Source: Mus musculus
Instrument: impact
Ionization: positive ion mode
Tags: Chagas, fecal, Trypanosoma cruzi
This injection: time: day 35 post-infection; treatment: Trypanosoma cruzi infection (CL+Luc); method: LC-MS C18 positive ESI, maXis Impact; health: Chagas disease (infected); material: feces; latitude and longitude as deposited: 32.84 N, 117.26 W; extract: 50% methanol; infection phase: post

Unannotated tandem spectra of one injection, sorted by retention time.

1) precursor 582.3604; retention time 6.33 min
top: 355.2660 192.0697 174.0593 146.0646 | mid: 356.2696 193.0731 175.0629 147.0677 | low: 357.2741 337.2556 247.1709 245.1581 213.1673 159.1214

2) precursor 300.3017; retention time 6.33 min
top: 282.2820 | high: 264.2718 252.2717 | mid: 283.2867 265.2753 253.2768 95.0888 93.0745 83.0921 81.0757 67.0614 | low: 133.0719 131.0901 119.0897

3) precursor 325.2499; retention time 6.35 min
top: 307.2291 279.2348 | high: 195.1420 153.0959 | mid: 308.2338 280.2399 223.1715 209.1570 155.1104 139.1151 121.1050 111.1220 107.0903 69.0762

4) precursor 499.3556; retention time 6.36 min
top: 497.3208 | mid: 497.8070 461.2932 333.2447 | low: 496.3155 479.3218 462.2704 461.7997 355.2215 334.2494 187.0398 131.0742 95.0918

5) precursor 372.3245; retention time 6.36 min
top: 85.0339 | high: 189.1311 149.1009 | mid: 357.2853 313.2392 211.2133 175.1201 150.1043 145.0654 144.1065 135.1214 109.1052 95.0916 | low: 107.0895

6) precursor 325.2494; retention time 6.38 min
top: 279.2356 | high: 307.2294 195.1419 153.0954 | mid: 280.2383 251.2406 223.1721 209.1571 155.1109 139.1151 123.0491 121.1051 95.0913 93.0755

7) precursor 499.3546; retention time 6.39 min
top: 497.3130 | high: 497.8055 461.2913 | mid: 497.2134 496.3169 479.3133 461.7895 333.2411 149.1009 121.1049 109.1077 95.0904 | low: 131.0761 81.0760

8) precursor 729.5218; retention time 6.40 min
top: 131.0750 | mid: 189.1161 132.0781 117.0957 103.0801 | low: 339.2511 303.1764 299.1409 247.1590 175.1376 157.1275

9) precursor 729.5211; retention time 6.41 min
top: 131.0751 | mid: 189.1178 175.1379 132.0792 117.0960 103.0798 | low: 413.2677 303.1756

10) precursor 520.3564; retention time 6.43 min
top: 184.0777 | mid: 518.3901 518.3580 517.3812 517.3586 185.0803 | low: 518.3140 483.8089 483.3057 186.0827 131.0738 125.0051 95.0915 86.1020

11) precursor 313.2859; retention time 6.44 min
top: 109.1057 95.0910 81.0756 | high: 293.2159 149.1378 147.1211 135.1212 133.1056 123.1217 121.1064 119.0904 107.0900 97.1066 83.0914

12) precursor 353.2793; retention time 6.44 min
top: 179.0381 | mid: 351.2550 180.0411 | low: 197.0515 145.1075 135.1201 133.1061 107.0898 96.0997 95.0917

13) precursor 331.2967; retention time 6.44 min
top: 263.2411 149.1375 135.1213 133.1059 121.1059 109.1062 95.0907 81.0757 | high: 163.1526 161.1369 147.1215 107.0908 97.1071 83.0908

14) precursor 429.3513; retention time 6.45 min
top: 411.3281 | high: 412.3303 255.2144 213.1683 173.1369 159.1219 147.1212 145.1070 135.1223 107.0900 | mid: 254.2060 227.1831 199.1527 161.1380

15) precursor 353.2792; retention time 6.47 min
top: 179.0377 | mid: 197.0473 | low: 351.2531 257.0826 180.0437 151.0400 147.1210 133.1043 107.0878 95.0911

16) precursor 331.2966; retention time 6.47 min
top: 263.2394 245.2294 149.1365 147.1211 135.1219 121.1058 109.1058 107.0905 97.1067 95.0904 83.0913 81.0759 | high: 123.1213 93.0756

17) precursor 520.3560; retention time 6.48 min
top: 184.0775 | high: 104.1122 | mid: 185.0801 125.0047 | low: 502.3312 337.2765 258.1129 86.1017

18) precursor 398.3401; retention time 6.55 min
top: 85.0337 | mid: 396.3502 339.2566 237.2248 189.1299 159.1214 149.1362 149.0986 144.1045 135.1232 133.1061 121.1064 102.0971 95.0907

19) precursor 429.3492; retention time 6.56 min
top: 411.3279 411.2902 353.2504 | high: 427.2478 412.2956 393.2811 210.1430 209.1373 183.1203 173.1007 159.1224 155.0897 147.1218 145.1053

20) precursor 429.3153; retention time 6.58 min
top: 411.3250 411.2930 353.2488 173.1000 | high: 427.2475 427.2137 393.2797 210.1451 185.1364 183.1200 159.1216 155.0899 145.1060 133.1053

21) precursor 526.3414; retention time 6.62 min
top: 490.8135 490.3141 165.0949 131.0746 | high: 230.1211 166.0992 126.0265 | mid: 523.3277 259.1441 223.1349 201.0992 173.1387 103.0797 95.0900

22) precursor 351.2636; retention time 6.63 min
top: 349.2375 | mid: 121.0337 | low: 333.1576 197.0481 189.1294 179.0390 123.0479 121.1031 95.0890

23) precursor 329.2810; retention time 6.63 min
top: 121.1058 109.1059 95.0913 | high: 279.2355 261.2248 161.1378 149.1364 139.1158 135.1221 133.1058 123.1216 107.0904 93.0752 81.0757

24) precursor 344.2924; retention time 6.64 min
top: 279.2354 261.2234 125.1006 121.1063 109.1058 95.0912 93.0749 81.0751 | high: 161.1378 147.1215 135.1215 133.1049 123.1218 97.1059

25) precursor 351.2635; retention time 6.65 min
top: 123.0485 | high: 349.2398 | mid: 333.2456 305.2517 124.0536 | low: 334.2492 197.0486 179.0392 165.0950 163.0818 151.0438 137.0622 121.0333 95.0912

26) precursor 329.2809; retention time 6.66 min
top: 109.1059 95.0911 81.0760 | high: 279.2351 261.2242 161.1365 149.1373 147.1204 135.1219 133.1057 123.1217 121.1060 107.0903 93.0751

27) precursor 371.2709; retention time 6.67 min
top: 235.1725 | high: 353.2511 217.1637 175.1525 175.1165 163.1153 161.0997 149.1005 135.1217 121.1067 107.0902 | mid: 199.1524 147.1210 93.0759

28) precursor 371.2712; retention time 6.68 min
top: 235.1736 135.1209 | high: 217.1611 189.1295 175.1535 175.1146 163.1173 161.1006 149.1004 147.1208 145.1038 119.0917 | mid: 107.0901 105.0747

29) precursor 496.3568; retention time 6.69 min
top: 184.0775 | mid: 185.0804 125.0039 104.1119 | low: 478.3336 313.2762 258.1135 86.1022

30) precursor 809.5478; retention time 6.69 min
top: 737.5035 131.0752 | high: 738.5086 487.3765 483.3080 481.3320 351.2548 132.0785 | mid: 349.2366 335.1923

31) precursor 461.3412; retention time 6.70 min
top: 189.1322 151.0803 149.1004 | high: 191.1108 | mid: 423.3265 411.3660 205.1256 175.1150 165.0957 152.0840 135.1213 121.1056 107.0908 95.0905

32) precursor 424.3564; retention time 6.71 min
top: 85.0341 | high: 335.1906 149.1000 | mid: 353.2032 336.1955 191.1113 189.1316 161.1367 151.0789 147.1217 145.1050 144.1063 133.1062 95.0909

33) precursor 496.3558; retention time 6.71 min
top: 184.0774 | high: 104.1123 | mid: 313.2772 185.0810 125.0047 | low: 478.3308 258.1127 86.1011

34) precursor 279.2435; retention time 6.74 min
top: 95.0901 81.0757 | high: 131.0905 109.1072 107.0909 93.0747 67.0613 | mid: 149.1371 147.1220 145.1058 135.1204 133.1060 91.0592 79.0600

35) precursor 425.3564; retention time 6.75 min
top: 149.1006 | high: 189.1315 | mid: 257.1928 203.1469 201.1303 190.1354 175.1147 150.1046 135.1212 121.1063 107.0904 85.0343 | low: 335.1893 95.0910

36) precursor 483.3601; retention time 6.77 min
top: 481.3291 | high: 333.2424 | mid: 465.3528 350.2483 329.2599 308.2967 187.1539 165.0955 149.1010 137.1036 133.1042 121.1057 119.0934 109.1052

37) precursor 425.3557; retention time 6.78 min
top: 149.1003 | high: 189.1324 | mid: 356.2685 355.2673 310.2642 309.2590 203.1479 191.1091 175.1159 151.0791 150.1040 147.1209 145.1046 85.0342

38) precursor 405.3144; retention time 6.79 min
top: 355.2657 309.2603 145.1055 | high: 369.2790 337.2550 310.2653 215.1820 213.1667 199.1520 | mid: 201.1689 161.1373 159.1213 149.1365 147.1206

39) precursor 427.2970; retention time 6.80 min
top: 149.1005 | high: 189.1311 | mid: 203.1477 175.1155 150.1051 147.1205 135.1221 95.0899 | low: 425.3471 191.1108 145.1046 133.1050 105.0747 81.0757

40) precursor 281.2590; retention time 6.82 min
top: 109.1062 95.0908 81.0752 | high: 161.1360 147.1222 135.1208 133.1064 121.1053 119.0906 107.0893 105.0743 97.1062 93.0743 83.0914

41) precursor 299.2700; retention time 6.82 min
top: 109.1057 107.0910 95.0906 81.0755 | high: 161.1367 149.1376 147.1213 135.1208 133.1057 121.1054 119.0902 97.1065 93.0750 83.0917

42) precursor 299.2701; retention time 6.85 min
top: 121.1056 109.1060 97.1064 95.0906 93.0750 81.0757 | high: 147.1214 135.1210 133.1058 123.1213 119.0902 107.0905 105.0750 83.0915

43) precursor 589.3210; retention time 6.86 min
top: 299.1424 180.1059 | high: 303.1730 301.1575 | mid: 466.2341 465.2224 464.2208 302.1615 300.1454 181.1090 | low: 467.2395 304.1765 297.1264 124.0802

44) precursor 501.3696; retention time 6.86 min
top: 499.3770 | mid: 498.3641 337.2714 131.0748 | low: 498.3264 469.3663 443.2551 350.2433 338.2852 332.2307 208.1000 187.0440 147.1228 81.0756

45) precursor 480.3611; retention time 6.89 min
top: 184.0771 165.0947 104.1120 | high: 240.1018 181.0303 125.0043 | mid: 425.3404 356.1529 231.1428 205.1259 166.0977 166.0672 149.1002 86.1012

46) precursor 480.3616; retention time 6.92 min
top: 184.0780 165.0950 104.1120 | high: 240.1033 231.1408 166.0992 125.0041 | mid: 425.3410 356.1558 205.1253 203.1110 191.1099 181.0302 149.1014

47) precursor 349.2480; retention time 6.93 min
top: 151.0794 | high: 291.1605 123.0481 121.1046 | mid: 347.2533 261.1047 235.0976 217.0890 209.1167 163.0821 151.0431 145.1031 135.1221 95.0890

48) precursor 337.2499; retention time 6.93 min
top: 123.0484 | mid: 305.2156 277.2196 124.0518 | low: 321.2422 163.0802 149.0640 137.0643 111.0502 95.0916

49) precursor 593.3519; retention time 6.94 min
top: 301.1577 | high: 180.1060 | mid: 467.2399 466.2357 303.1725 302.1608 263.2406 | low: 304.1752 299.1420 281.2498 245.2292 181.1094

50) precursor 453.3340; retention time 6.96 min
top: 115.0415 | high: 361.2747 | mid: 198.1294 165.0969 163.0804 149.0178 137.0637 135.1230 123.0494 121.1061 | low: 362.2784 147.1216 123.1198 116.0433

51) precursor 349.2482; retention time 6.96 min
top: 151.0795 | high: 191.1118 | mid: 347.2218 192.1147 177.0970 165.0941 161.1363 152.0828 149.1364 135.1219 123.0488 121.0322 109.1053 95.0919

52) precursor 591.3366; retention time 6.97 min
top: 301.1579 | high: 466.2363 180.1060 | mid: 467.2393 303.1736 302.1608 299.1425 | low: 304.1753 181.1094 124.0804

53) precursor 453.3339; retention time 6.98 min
top: 115.0418 | high: 361.2754 165.0945 137.0659 | mid: 357.2827 317.2488 205.1268 151.0798 149.1378 147.1208 135.1221 133.1054 119.0889 109.1059

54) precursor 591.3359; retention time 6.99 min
top: 301.1583 | high: 466.2355 180.1061 | mid: 467.2394 303.1735 302.1609 299.1425 | low: 304.1771 181.1097 124.0809

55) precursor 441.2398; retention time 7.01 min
top: 189.1309 165.0953 149.1006 | high: 203.1476 151.0799 | mid: 426.2035 337.2050 258.0880 161.1363 159.1230 149.1360 135.1195 133.1054 93.0751

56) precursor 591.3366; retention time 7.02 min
top: 301.1579 | high: 466.2351 299.1424 180.1061 | mid: 467.2385 303.1729 302.1610 | low: 304.1756 300.1450 181.1096

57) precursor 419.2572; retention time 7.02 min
top: 197.0847 | mid: 237.1153 235.1015 231.1040 219.1060 198.0894 195.1056 181.0904 169.0895 151.0799 133.1060 123.1223 109.1068 95.0908

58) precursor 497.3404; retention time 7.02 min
top: 495.3100 | mid: 479.3255 331.2316 258.1196 191.1087 135.1196 135.0873 106.0675

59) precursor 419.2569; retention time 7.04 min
top: 197.0850 | mid: 237.1143 235.1005 231.1046 182.0611 181.0895 161.1369 151.1162 147.1216 135.1209 123.1210 109.1062 107.0910 95.0908

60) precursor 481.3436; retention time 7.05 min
top: 165.0957 149.1006 | high: 479.2768 317.2502 231.1427 205.1255 109.1056 | mid: 479.3303 425.3397 224.0958 184.0769 137.1377 135.1227 95.0904

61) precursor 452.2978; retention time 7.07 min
top: 162.0261 138.0268 | high: 120.0169 | mid: 180.0353 149.1364 135.1208 123.1218 121.1056 121.0012 109.1067 107.0917 95.0901 92.0233 81.0757

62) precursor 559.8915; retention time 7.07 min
top: 526.3412 131.0748 | high: 526.8433 117.0968 103.0806 | mid: 557.3481 542.3344 403.2361 391.2378 353.2544 230.1199 223.1281 201.1040 175.1400

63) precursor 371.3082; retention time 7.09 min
top: 215.1834 201.1682 187.1526 161.1375 149.1376 147.1204 135.1220 133.1068 121.1056 119.0909 109.1061 107.0903 105.0748 95.0907

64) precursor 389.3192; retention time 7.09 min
top: 371.2971 147.1212 | high: 372.3011 261.1883 215.1832 175.1516 163.1518 161.1371 149.1376 135.1218 133.1051 121.1057 107.0907 95.0907

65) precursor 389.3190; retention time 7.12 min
top: 371.2975 149.1368 135.1210 | high: 225.0464 215.1832 175.1524 165.0956 161.1365 147.1203 133.1056 121.1058 109.1057 107.0902 95.0924

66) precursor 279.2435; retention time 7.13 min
top: 149.0285 95.0919 81.0753 | high: 225.1902 211.1705 147.1199 133.1062 109.1039 107.0909 105.0736 93.0752 83.0921 79.0599 69.0758

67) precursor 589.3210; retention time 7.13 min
top: 299.1421 | high: 464.2191 303.1738 180.1059 | mid: 465.2240 301.1556 300.1453 181.1083 | low: 587.3970 466.2257 304.1772 297.1269 124.0816

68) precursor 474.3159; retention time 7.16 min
top: 438.2899 165.0972 | high: 438.7963 205.1273 135.1227 131.0765 95.0910 | mid: 439.2875 187.1506 185.1353 161.1348 149.1031 137.1021 121.1045

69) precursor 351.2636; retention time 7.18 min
top: 123.0491 | high: 274.0916 237.1508 161.1386 121.0316 | mid: 349.1883 232.0901 151.0814 133.1051 123.1194

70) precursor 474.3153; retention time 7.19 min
top: 438.2911 165.0948 | high: 438.7906 205.1268 201.1004 166.1013 163.1165 149.1006 147.1207 145.1050 133.1050 | mid: 161.1368 117.0994 109.1065

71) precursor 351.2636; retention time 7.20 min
top: 123.0488 | mid: 349.2780 349.2381 237.1542 179.0389 151.0795 137.0658 135.1217 124.0509 121.0347 69.0765 | low: 319.2233 123.0207 109.1057

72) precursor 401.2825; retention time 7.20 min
top: 151.0799 | high: 191.1105 | mid: 205.1269 177.0942 152.0829 | low: 192.1152 189.0919 165.0954 150.0726 149.1370 147.1197 135.1216 123.1229 121.1051

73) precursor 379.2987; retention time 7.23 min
top: 123.0485 | mid: 361.2791 333.2814 137.0646 124.0526 | low: 362.2838 334.2831 163.0785 151.0818 149.0644 120.0720 111.0500 109.1082 95.0921

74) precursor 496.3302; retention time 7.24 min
top: 155.0143 116.0757 | high: 494.3394 493.3398 479.3452 477.3182 467.3098 147.1230 109.1063 98.9878 | mid: 345.2397 333.2427 149.1350 133.1070

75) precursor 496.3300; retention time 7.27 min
top: 155.0139 | high: 494.3595 494.3310 493.3578 493.2918 173.0260 165.0962 147.1232 117.0944 111.0495 98.9889 | mid: 389.2202 116.0749 109.1039

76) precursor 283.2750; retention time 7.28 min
top: 281.2509 | mid: 225.1886 163.1527 149.1371 135.1213 121.1063 109.1059 107.0904 97.1064 97.0700 95.0909 93.0751 83.0912 81.0759

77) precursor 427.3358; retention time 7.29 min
top: 151.0800 | high: 191.1103 | mid: 339.2232 205.1255 177.0951 152.0832 135.1217 | low: 357.2361 192.1131 189.0972 165.0958 133.1059 109.1060 107.0905

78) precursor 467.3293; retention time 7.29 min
top: 317.2475 | high: 318.2508 | mid: 194.1322 151.0798 | low: 465.3023 319.2564 295.1698 191.1102 173.0611 152.0832 149.0985

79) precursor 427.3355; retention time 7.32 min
top: 151.0798 | high: 191.1102 | mid: 357.2346 339.2233 205.1261 177.0960 165.0940 152.0833 | low: 375.2433 135.1213 123.1225 121.1057 109.1063 95.0913

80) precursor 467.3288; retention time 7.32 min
top: 317.2483 | high: 465.2985 318.2526 | mid: 194.1308 151.0814 149.0999 | low: 413.3489 319.2556 313.1763 275.2032 193.1238 192.1147 149.1396 106.0708

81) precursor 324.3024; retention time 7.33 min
top: 306.2826 95.0910 81.0759 | high: 307.2691 123.1217 109.1061 93.0750 91.0593 67.0608 | mid: 133.1054 121.1057 119.0903 107.0904 105.0754

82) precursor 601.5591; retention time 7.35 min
top: 283.2662 265.2545 | high: 599.3557 284.2698 247.2459 117.0945 | mid: 266.2601 248.2473 181.1624 175.1374 139.1143 133.0914 131.0747 115.0799

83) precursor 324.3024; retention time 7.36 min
top: 306.2816 95.0908 81.0755 | high: 307.2695 133.1054 123.1219 121.1057 119.0898 109.1067 105.0745 93.0753 91.0598 79.0600 67.0611

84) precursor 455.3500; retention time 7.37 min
top: 115.0414 | mid: 453.2667 364.2900 363.2921 236.1564 199.1371 165.0954 161.1370 149.0162 147.1214 133.1058 109.1079 95.0908 93.0751

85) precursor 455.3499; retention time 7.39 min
top: 115.0412 | mid: 453.2659 364.2932 363.2884 165.0946 161.1388 149.1367 149.0150 147.1192 135.1222 116.0459 107.0886 105.0748 93.0772

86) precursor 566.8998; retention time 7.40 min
top: 165.0947 | high: 419.2280 175.1373 117.0961 103.0428 | mid: 565.3785 540.3558 535.3069 361.1884 313.2070 166.0966 147.0706 132.1076 115.0793

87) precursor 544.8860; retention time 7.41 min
top: 543.3636 518.3431 491.2871 433.2439 175.1382 117.0952 108.0907 103.0445 | high: 487.2778 375.2006 233.1745 157.1277 99.0859 87.0478

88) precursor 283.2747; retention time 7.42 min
top: 281.2511 | mid: 239.2050 225.1871 149.1367 135.1217 121.1038 109.1060 107.0903 95.0908 93.0749 81.0767 69.0763 | low: 153.1312 83.0910

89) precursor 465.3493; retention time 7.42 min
top: 294.3166 165.0954 149.1010 | high: 463.3195 427.3597 381.2823 317.2470 312.3267 165.0596 151.0812 147.1228 81.0753 | mid: 163.1542 149.1372

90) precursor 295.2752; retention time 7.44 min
top: 225.1879 | high: 239.2035 211.1716 109.0695 | mid: 253.2199 240.2074 226.1903 223.1725 133.1060 121.1068 111.0498 109.1068 107.0905 95.0916

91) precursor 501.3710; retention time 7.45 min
top: 499.3752 | mid: 498.3605 467.3104 337.2780 147.1187 117.0954 87.0487 | low: 467.8102 415.3268 414.3036 413.2977 338.2766 159.1192 118.1012
